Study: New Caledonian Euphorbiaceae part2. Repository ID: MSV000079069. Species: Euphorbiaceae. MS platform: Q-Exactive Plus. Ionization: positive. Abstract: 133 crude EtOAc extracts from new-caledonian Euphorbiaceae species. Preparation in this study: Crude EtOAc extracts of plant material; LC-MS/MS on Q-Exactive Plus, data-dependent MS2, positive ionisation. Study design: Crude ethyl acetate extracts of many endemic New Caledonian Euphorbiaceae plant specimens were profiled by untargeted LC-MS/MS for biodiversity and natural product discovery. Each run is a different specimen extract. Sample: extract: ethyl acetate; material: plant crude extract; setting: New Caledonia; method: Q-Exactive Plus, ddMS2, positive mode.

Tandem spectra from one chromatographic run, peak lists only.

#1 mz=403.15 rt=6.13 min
64.0840   1, 64.0877   4, 87.0443   1, 283.2638   8, 284.2672   3, 293.0455   3, 305.0441   1, 305.0804   1, 319.0972   6, 329.0814   3, 333.1131   3, 337.1078   3, 347.0919   100, 348.0955   13, 349.1064   4, 361.1077   1, 361.1466   3, 365.1010   2, 375.1610   3, 403.1546   46

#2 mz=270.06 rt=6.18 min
98.9742   6, 104.9848   3, 109.1016   1, 116.9848   89, 127.0053   2, 131.0004   41, 134.9954   7, 140.9846   8, 143.0003   28, 144.9798   7, 145.0158   9, 145.9873   2, 146.9950   6, 149.0106   3, 153.0204   3, 155.0000   8, 155.0368   6, 156.9795   3, 157.0161   6, 158.9952   88, 160.9743   3, 161.0109   16, 162.9900   4, 170.0234   1, 170.9950   4, 173.0109   38, 174.9901   43, 175.0263   2, 177.0058   12, 189.0058   16, 199.0267   7, 229.0378   5, 247.0476   100, 248.0502   7, 265.0580   22, 270.0629   3

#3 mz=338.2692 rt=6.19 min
55.0550   10, 57.0341   5, 57.0707   11, 60.0451   10, 67.0549   28, 69.0706   32, 71.0861   6, 79.0549   11, 81.0705   42, 83.0496   4, 83.0861   13, 93.0704   17, 95.0860   33, 97.0653   8, 97.1018   15, 107.0860   8, 109.1015   21, 111.1171   7, 119.0859   5, 121.1015   27, 123.1172   7, 128.1437   20, 135.1171   10, 139.1119   33, 149.1325   5, 154.1227   7, 168.1384   5, 189.0060   4, 261.2215   18, 278.2482   26, 292.2626   12, 296.2584   100, 297.2628   8, 310.2742   35, 320.2585   14, 338.2690   23

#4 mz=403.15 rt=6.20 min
63.8870   1, 105.0340   1, 171.0440   2, 279.1023   1, 283.2636   1, 293.0448   4, 305.0442   2, 305.0806   1, 319.0964   6, 329.0812   3, 332.1044   1, 333.1127   2, 337.1074   3, 347.0916   100, 348.0949   12, 349.1071   4, 361.1056   2, 361.1442   3, 365.1024   3, 375.1603   2, 403.1543   41

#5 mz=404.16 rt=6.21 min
64.0033   1, 171.0445   2, 223.1124   1, 251.1078   1, 279.1025   2, 291.1022   1, 293.0455   6, 294.0482   2, 305.0452   2, 305.0816   1, 319.0972   6, 320.1004   3, 329.0820   3, 330.0850   2, 332.1046   1, 333.1129   3, 334.1158   1, 337.1084   3, 347.0925   100, 348.0958   47, 349.1031   7, 350.1109   2, 361.1066   1, 361.1451   2, 362.1487   2, 365.1031   3, 366.1067   2, 375.1602   2, 376.1653   1, 404.1586   21

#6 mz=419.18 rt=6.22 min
55.0552   5, 69.0707   3, 83.0499   6, 274.0956   2, 293.0453   2, 294.0491   5, 302.0905   5, 319.0940   4, 320.0637   2, 320.1004   2, 329.0816   4, 330.0853   18, 331.0929   4, 332.0642   9, 332.1010   4, 334.1168   3, 335.1232   2, 336.1330   3, 344.1376   3, 346.0799   2, 347.0881   10, 347.1284   2, 348.0907   2, 348.1312   10, 349.1377   3, 350.1128   2, 358.1537   3, 361.1078   17, 362.1115   100, 363.1142   27, 364.1244   4, 370.1162   4, 372.1323   3, 374.1487   3, 388.1254   4, 390.1794   6

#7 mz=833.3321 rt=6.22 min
83.0496   4, 293.0449   2, 319.0599   1, 321.1123   1, 329.0809   5, 331.0960   1, 333.1122   1, 335.1279   3, 343.1329   2, 346.0845   1, 347.1281   9, 349.1075   4, 357.1087   1, 357.1499   3, 358.1552   1, 361.1071   100, 362.1102   14, 363.1219   4, 385.1429   3, 389.1747   14, 390.1777   2, 399.1608   4, 417.1698   44, 418.1732   7

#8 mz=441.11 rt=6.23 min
95.0863   76, 107.0864   55, 109.1015   94, 123.1168   56, 127.9175   48, 133.1019   53, 275.7242   61, 283.2628   53, 340.3227   74, 343.1656   47, 345.1464   51, 410.1078   100, 436.9011   50, 441.1038   66

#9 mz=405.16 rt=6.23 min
171.0444   2, 280.1039   1, 292.1048   1, 293.0445   2, 294.0477   4, 306.0475   2, 319.0963   2, 320.0993   6, 321.1028   1, 330.0844   4, 331.0872   1, 333.1102   1, 334.1150   2, 338.1100   2, 347.0913   19, 348.0947   100, 349.0974   27, 350.1082   5, 351.1135   1, 362.1090   2, 362.1476   2, 366.1055   3, 376.1625   2, 387.1578   3, 405.1610   16

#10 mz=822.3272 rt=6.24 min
63.8946   5, 347.0911   12, 348.0959   1, 403.1539   100, 404.1572   17, 405.1658   4, 406.1712   2

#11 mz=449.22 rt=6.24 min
319.0950   2, 329.0803   1, 332.1028   1, 333.1122   1, 337.1072   2, 347.0913   54, 348.0947   19, 349.1051   4, 361.1064   1, 361.1442   1, 365.1015   2, 403.1541   100, 404.1573   47, 405.1593   5

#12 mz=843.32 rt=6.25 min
64.0957   3, 425.1363   89, 426.1396   100, 427.1425   26, 428.1456   2, 439.1519   4, 441.1096   7, 442.1146   1

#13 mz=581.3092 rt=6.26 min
275.1265   1, 285.1098   5, 297.1098   12, 311.1255   2, 315.0840   2, 325.1413   3, 339.1204   6, 353.1722   19, 354.1767   2, 357.1308   100, 358.1336   9, 369.1306   14, 370.1354   2, 373.1043   2, 397.1633   2, 481.2198   9, 495.2379   1

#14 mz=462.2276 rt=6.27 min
55.0549   1, 69.0705   1, 83.0496   5, 293.0453   1, 329.0811   6, 331.0608   1, 331.0965   1, 343.1317   1, 346.0822   1, 347.1276   10, 349.1065   4, 357.1476   4, 358.1561   1, 361.1070   100, 362.1107   13, 385.1429   3, 386.1487   1, 389.1742   14, 390.1757   3, 399.1586   1, 417.1700   31, 418.1729   5

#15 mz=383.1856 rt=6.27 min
55.0550   3, 69.0706   3, 81.0704   4, 83.0496   7, 95.0859   2, 99.0444   3, 231.0656   4, 253.1222   2, 257.0797   3, 267.1013   3, 269.0801   3, 271.1328   3, 281.1174   11, 284.1045   6, 285.0755   2, 285.1118   3, 285.1486   3, 287.1275   11, 295.0966   2, 299.1276   42, 300.1320   5, 301.1430   6, 309.1120   5, 312.1004   4, 313.1435   11, 323.1635   4, 325.1431   3, 327.1227   100, 327.1950   4, 328.1263   10, 337.1797   9, 339.1587   3, 341.1746   3, 355.1903   35, 356.1933   4, 383.1857   9

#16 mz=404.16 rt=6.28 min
81.0700   1, 105.0334   1, 171.0437   3, 223.1105   1, 233.0809   1, 251.1064   1, 275.1277   6, 276.1313   2, 279.1007   2, 284.2675   2, 293.0449   5, 294.0473   2, 305.0435   2, 317.0804   2, 319.0957   6, 320.1005   2, 329.0809   4, 330.0841   2, 332.1028   2, 333.1110   3, 337.1068   3, 338.1078   2, 343.1905   1, 345.1115   3, 345.1490   2, 347.0911   100, 348.0945   49, 349.1028   9, 350.1113   2, 361.1051   1, 361.1438   3, 365.1020   6, 366.1061   3, 375.1602   2, 387.1588   15, 404.1571   23

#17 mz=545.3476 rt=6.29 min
69.0704   8, 71.0860   2, 81.0703   1, 95.0861   1, 104.1074   1, 233.0802   6, 275.1275   100, 276.1310   11, 287.1279   2, 317.1382   91, 318.1418   12, 335.1492   13, 339.1195   1, 347.1482   4

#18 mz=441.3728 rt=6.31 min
69.0705   18, 81.0705   62, 93.0703   16, 95.0860   87, 105.0703   22, 107.0859   50, 109.1015   61, 119.0859   28, 121.1015   50, 123.1171   100, 131.0858   17, 133.1013   39, 135.1169   46, 137.1327   50, 145.1011   25, 147.1169   46, 149.1327   37, 159.1170   28, 161.1325   33, 163.1481   22, 171.1170   14, 173.1326   28, 175.1483   23, 185.1320   16, 187.1482   32, 189.1639   18, 201.1639   33, 215.1797   17, 227.1799   35, 229.1951   23, 257.2260   21, 267.2121   17, 313.1449   15, 341.1391   33, 369.2065   57, 397.2007   31

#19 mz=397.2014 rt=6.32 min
55.0550   10, 81.0704   4, 83.0497   27, 245.0811   12, 269.1175   9, 271.0974   4, 281.1172   9, 283.0962   6, 283.1325   4, 285.1489   4, 293.1174   4, 295.1327   4, 298.1207   8, 299.1277   6, 299.1645   5, 301.1432   14, 308.1415   5, 309.1478   5, 309.1852   6, 313.1435   100, 314.1469   12, 315.1591   7, 321.1482   4, 323.1642   5, 325.1440   7, 327.1590   8, 337.1801   17, 338.1866   4, 339.1594   13, 341.1387   69, 341.2083   20, 342.1418   8, 353.1758   5, 369.2062   73, 370.2097   11, 397.2010   12

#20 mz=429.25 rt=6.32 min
69.0705   1, 81.0705   2, 95.0861   2, 107.0858   1, 121.1014   1, 275.1272   1, 281.1174   7, 282.1209   2, 287.1279   8, 288.1331   2, 299.1277   13, 300.1318   4, 309.2785   1, 313.1438   2, 327.1217   1, 337.1798   19, 338.1834   8, 341.1745   3, 355.1905   100, 356.1939   53, 357.1972   4, 383.1855   41, 384.1889   24, 385.1913   3

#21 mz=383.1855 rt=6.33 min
81.0706   4, 83.0497   4, 225.1275   1, 231.0656   3, 253.1224   3, 257.0803   4, 271.1328   3, 275.1271   2, 281.1174   29, 281.1491   2, 282.1205   3, 285.1128   2, 287.1273   25, 288.1310   1, 299.1276   60, 300.1311   7, 301.1435   3, 313.1440   6, 317.1396   1, 327.1210   3, 327.1944   1, 337.1796   29, 338.1829   2, 341.1743   5, 355.1902   100, 356.1933   11, 383.1855   11

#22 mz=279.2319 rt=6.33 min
55.0186   43, 55.0549   33, 56.9654   8, 57.0706   26, 64.0411   18, 64.0449   17, 67.0548   86, 69.0705   97, 71.0861   12, 79.0548   28, 81.0704   95, 83.0499   16, 83.0860   44, 85.1016   8, 93.0703   60, 95.0859   100, 97.0653   17, 97.1014   13, 107.0858   53, 109.1014   48, 111.0805   11, 119.0856   8, 121.1014   43, 123.1170   21, 131.0855   10, 133.1015   9, 135.1169   43, 145.1008   8, 149.0234   31, 149.1325   11, 153.1273   37, 223.0804   11, 231.0964   11, 236.0880   43, 245.0928   32, 261.2205   9

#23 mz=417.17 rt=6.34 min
55.0550   4, 64.0276   3, 64.0315   2, 69.0704   3, 83.0496   6, 273.0914   2, 293.0444   5, 301.0855   5, 303.1017   2, 307.0596   2, 318.0884   3, 319.0591   3, 319.0958   2, 321.1122   2, 329.0807   16, 330.0849   3, 331.0595   8, 331.0967   3, 333.1110   3, 335.1272   3, 343.0958   2, 343.1332   2, 346.0834   10, 347.1270   12, 349.1068   2, 357.1478   2, 358.1567   2, 361.1066   100, 362.1103   14, 363.1221   3, 369.1115   4, 371.1262   2, 387.1165   3, 389.1742   6, 401.1396   2, 417.1670   6

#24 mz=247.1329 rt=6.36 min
57.0705   2, 63.9837   2, 67.0549   4, 81.0706   1, 85.0653   6, 95.0858   3, 105.0703   1, 107.0860   2, 117.0702   2, 119.0857   2, 121.1015   1, 123.0806   6, 125.0599   3, 131.0857   3, 133.1012   2, 135.0804   1, 145.1012   2, 149.0600   2, 157.1010   2, 159.0808   2, 159.1168   2, 163.0754   5, 173.0605   1, 173.1324   10, 175.0751   2, 177.0542   2, 183.1168   4, 187.0753   2, 201.1274   16, 202.1309   2, 203.1068   3, 219.1379   21, 220.1419   2, 229.1223   29, 230.1261   3, 247.1328   100

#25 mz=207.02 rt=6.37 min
59.0499   8, 64.0195   3, 69.0705   2, 81.0704   3, 95.0861   2, 105.0705   2, 115.9644   100, 116.9720   2, 119.0495   3, 119.0859   4, 121.0651   2, 123.0443   55, 124.0477   2, 133.0652   3, 133.1011   2, 133.9748   20, 137.0597   12, 143.0854   3, 147.0441   7, 149.0598   27, 151.0391   16, 156.9908   2, 160.0520   19, 161.0598   26, 161.0961   5, 163.0754   8, 164.0468   8, 165.0547   19, 165.9910   2, 174.0677   8, 177.0912   3, 179.1071   3, 184.0015   3, 189.0910   30, 189.1636   2, 190.0946   2

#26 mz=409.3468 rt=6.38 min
69.0705   31, 81.0704   59, 83.0861   19, 85.0654   47, 93.0703   29, 95.0860   100, 105.0703   29, 107.0859   61, 109.1015   68, 119.0858   45, 121.1014   73, 123.1170   47, 131.0859   16, 133.1013   43, 135.1170   65, 137.1328   38, 145.1013   39, 147.1170   49, 149.1326   42, 159.1169   36, 161.1326   54, 163.1482   41, 173.1326   38, 175.1481   34, 177.1637   20, 185.1325   14, 187.1481   52, 189.1638   43, 191.1796   27, 201.1639   56, 203.1794   44, 205.1950   40, 215.1793   23, 217.1951   28, 391.3373   15, 409.3483   20

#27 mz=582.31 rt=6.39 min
63.8890   3, 297.1096   6, 298.1127   2, 311.1247   1, 339.1200   4, 340.1227   2, 353.1717   3, 354.1745   2, 357.1307   100, 358.1340   35, 359.1363   3, 369.1303   2, 481.2195   12, 482.2234   6, 550.2864   1

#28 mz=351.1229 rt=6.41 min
105.0338   8, 193.0125   2, 209.0080   3, 211.0238   1, 247.0603   8, 253.0495   23, 254.0532   2, 271.0599   12, 272.0637   1, 277.0497   2, 291.1013   1, 295.0595   1, 309.1122   100, 310.1155   12, 323.1287   1, 333.1125   2, 351.1217   4

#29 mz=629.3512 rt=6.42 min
95.0861   2, 203.0528   29, 449.2870   30, 450.2882   2, 467.2977   100, 468.3004   10, 560.0381   1, 597.3438   2, 601.3885   1

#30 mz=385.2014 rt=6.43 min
81.0701   1, 83.0497   2, 95.0859   2, 109.0651   2, 109.1013   1, 121.1014   1, 151.0754   5, 269.1169   3, 271.1324   1, 281.1174   1, 283.1324   2, 295.1326   3, 297.1121   9, 297.1481   3, 297.1845   2, 299.1279   1, 301.1428   1, 310.1563   2, 311.1287   3, 311.1990   3, 321.1843   1, 325.1432   8, 325.1800   11, 339.1955   40, 340.1985   5, 349.1801   1, 367.1904   100, 368.1937   14, 385.2014   2

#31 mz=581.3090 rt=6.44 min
53.9819   1, 67.0554   1, 81.0705   2, 83.0859   1, 95.0858   2, 157.1014   1, 190.9946   2, 233.8858   1, 273.0365   1, 274.0440   1, 275.0511   2, 285.1085   4, 297.1107   11, 298.1122   1, 310.1159   2, 325.1410   2, 339.1189   7, 353.1723   17, 354.1752   1, 357.1308   100, 358.1338   9, 369.1313   15, 370.1347   3, 395.1447   1, 397.1582   2, 412.1826   1, 481.2198   8, 482.2180   1, 549.2819   6, 550.2850   2

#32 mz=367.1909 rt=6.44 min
64.0783   5, 64.0821   4, 69.0704   3, 81.0704   6, 83.0496   4, 86.0969   16, 95.0859   8, 109.0650   4, 132.1020   8, 151.0754   12, 255.1378   4, 257.1174   3, 267.1377   4, 269.1172   13, 269.1529   5, 270.1239   3, 271.1321   6, 281.1172   6, 283.1324   7, 285.1129   3, 295.1327   17, 296.1392   5, 297.1119   24, 297.1486   9, 297.1845   4, 299.1279   3, 309.1477   5, 310.1556   8, 311.1283   9, 311.1989   8, 321.1849   5, 325.1430   19, 325.1799   28, 339.1953   94, 340.1989   11, 367.1902   100

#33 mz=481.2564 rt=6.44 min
69.0705   4, 114.0915   1, 285.1085   8, 297.1094   18, 298.1138   2, 311.1243   3, 325.1388   5, 339.1206   10, 344.1229   3, 345.1304   10, 353.1720   43, 354.1758   6, 357.1307   100, 358.1343   14, 369.1309   29, 370.1343   4, 397.1606   2, 412.1841   2, 413.1932   6, 481.2597   4

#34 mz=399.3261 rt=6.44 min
55.0550   6, 57.0706   11, 67.0549   10, 69.0706   16, 71.0862   6, 81.0705   65, 83.0861   11, 93.0705   10, 95.0860   100, 97.1017   6, 107.0859   15, 109.1015   50, 119.0859   10, 121.1014   21, 123.1171   46, 133.1015   11, 135.1170   25, 137.1326   99, 147.1168   18, 149.1327   18, 159.1170   10, 161.1323   15, 163.1480   7, 173.1327   16, 175.1483   17, 187.1490   6, 189.1646   5, 191.1796   14, 201.1640   8, 203.1797   15, 215.1793   8, 217.1957   6, 219.1384   6, 229.1952   7, 296.2955   7, 353.3200   6

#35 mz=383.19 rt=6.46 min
79.0547   3, 81.0704   21, 83.0496   3, 95.0859   4, 109.1015   4, 121.1013   3, 185.1324   2, 203.1431   3, 213.1279   3, 231.0649   9, 249.0758   4, 253.1229   4, 257.0809   6, 259.0965   4, 271.1326   8, 274.1200   4, 275.1281   7, 281.1174   11, 285.1119   8, 287.1277   86, 288.1313   9, 299.1278   80, 300.1318   9, 301.1435   12, 309.1123   3, 313.1435   19, 314.1493   4, 317.1383   5, 327.1229   44, 328.1246   5, 329.1384   4, 337.1800   10, 341.1740   14, 355.1903   100, 356.1942   13, 383.1851   60

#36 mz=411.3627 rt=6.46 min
57.0707   10, 67.0550   7, 69.0706   18, 81.0705   75, 83.0861   11, 93.0704   13, 95.0860   100, 97.1016   5, 105.0702   8, 107.0859   18, 109.1015   37, 119.0859   13, 121.1014   20, 123.1170   24, 133.1014   13, 135.1170   18, 137.1326   84, 145.1016   8, 147.1169   12, 149.1325   12, 159.1170   8, 161.1327   13, 163.1483   13, 173.1329   9, 175.1482   12, 177.1639   6, 187.1481   8, 189.1638   10, 199.1481   5, 201.1645   5, 203.1793   7, 213.1636   6, 215.1796   9, 229.1952   10, 243.2108   7, 393.3523   6

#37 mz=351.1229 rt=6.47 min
105.0339   9, 193.0136   1, 209.0079   1, 235.0385   2, 247.0603   5, 253.0496   28, 254.0531   2, 267.0651   1, 271.0602   9, 277.0489   2, 291.1005   1, 295.0609   2, 309.1122   100, 310.1155   12, 323.1275   1, 333.1126   1, 351.1229   4

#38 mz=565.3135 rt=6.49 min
69.0704   3, 184.0730   5, 188.0684   4, 229.0469   3, 230.0538   1, 297.1097   7, 306.2039   1, 339.1198   6, 340.1233   3, 357.1308   100, 358.1340   20, 359.1358   3, 369.1311   13, 371.1454   3, 373.1257   11, 453.2724   6, 547.3000   3, 565.3145   4

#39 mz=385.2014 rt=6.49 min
57.0706   2, 63.9258   7, 63.9295   16, 67.0548   2, 69.0704   3, 73.0290   2, 81.0704   7, 83.0860   2, 89.0603   2, 93.0703   2, 95.0858   9, 107.0858   5, 109.1015   6, 119.0858   2, 121.1015   6, 123.1171   2, 135.0443   2, 135.1172   6, 147.1167   2, 151.0757   6, 269.1171   2, 287.1279   3, 295.1329   3, 297.1119   10, 297.1474   3, 301.1442   2, 311.1268   2, 311.2019   3, 325.1488   9, 325.1799   8, 326.1833   2, 339.1958   40, 340.1987   7, 343.1891   3, 367.1902   100, 368.1929   13

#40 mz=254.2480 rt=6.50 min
55.0550   30, 57.0707   58, 67.0549   16, 69.0706   93, 71.0862   30, 72.0814   9, 81.0704   39, 83.0861   100, 84.0892   6, 85.1018   15, 86.0605   18, 93.0703   18, 95.0860   39, 97.0652   22, 97.1017   79, 100.0761   33, 107.0860   22, 109.1016   28, 111.0809   24, 111.1172   24, 114.0917   29, 121.1015   30, 123.1173   16, 125.0964   19, 128.1071   16, 135.1170   35, 137.1325   9, 139.1117   11, 142.1231   7, 149.1325   26, 153.1273   7, 163.1483   14, 212.2369   6, 219.2107   24, 237.2214   14, 254.2474   20
